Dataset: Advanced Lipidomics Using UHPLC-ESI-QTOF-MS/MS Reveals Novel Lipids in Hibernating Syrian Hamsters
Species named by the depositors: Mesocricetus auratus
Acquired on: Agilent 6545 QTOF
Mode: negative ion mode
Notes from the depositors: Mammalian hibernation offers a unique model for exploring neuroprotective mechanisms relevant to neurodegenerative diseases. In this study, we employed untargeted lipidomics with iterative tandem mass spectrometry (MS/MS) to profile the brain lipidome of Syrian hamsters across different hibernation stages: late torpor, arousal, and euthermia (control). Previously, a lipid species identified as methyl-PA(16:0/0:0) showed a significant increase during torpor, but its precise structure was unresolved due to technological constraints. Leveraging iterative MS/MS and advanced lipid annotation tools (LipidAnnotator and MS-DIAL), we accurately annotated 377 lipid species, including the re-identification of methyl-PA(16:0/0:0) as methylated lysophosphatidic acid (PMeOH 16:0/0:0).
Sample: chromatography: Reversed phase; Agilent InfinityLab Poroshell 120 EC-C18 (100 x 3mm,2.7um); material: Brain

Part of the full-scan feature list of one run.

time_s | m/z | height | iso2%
52 | 209.155 | 9.2e2 | -
52 | 193.123 | 8.9e2 | -
52 | 299.186 | 8.6e2 | -
52 | 317.161 | 7.9e2 | -
52 | 385.180 | 7.6e2 | -
52 | 413.215 | 7.1e2 | -
52 | 455.228 | 6.7e2 | -
52 | 205.122 | 5.7e2 | -
53 | 243.123 | 3.7e3 | -
53 | 231.160 | 3.7e3 | -
53 | 242.176 | 3.3e3 | -
53 | 181.123 | 3.0e3 | -
53 | 155.107 | 2.8e3 | -
53 | 303.145 | 2.4e3 | -
53 | 283.191 | 2.2e3 | -
53 | 285.134 | 2.1e3 | -
53 | 341.160 | 1.9e3 | -
53 | 285.181 | 1.8e3 | -
53 | 253.144 | 1.7e3 | -
53 | 241.144 | 1.5e3 | -
53 | 223.133 | 1.5e3 | -
53 | 510.283 | 1.4e3 | -
53 | 542.274 | 1.1e3 | -
53 | 395.206 | 9.2e2 | -
53 | 431.266 | 8.2e2 | -
53 | 101.934 | 7.8e2 | -
53 | 439.270 | 7.7e2 | -
53 | 347.241 | 7.5e2 | -
53 | 457.245 | 7.4e2 | -
54 | 285.206 | 2.7e3 | -
54 | 213.149 | 2.6e3 | -
54 | 199.133 | 2.4e3 | -
54 | 381.227 | 1.8e3 | -
54 | 163.112 | 1.7e3 | -
54 | 331.247 | 1.5e3 | -
54 | 213.055 | 1.5e3 | -
54 | 237.112 | 1.5e3 | -
54 | 186.113 | 1.1e3 | -
54 | 315.245 | 8.7e2 | -
54 | 423.237 | 8.7e2 | -
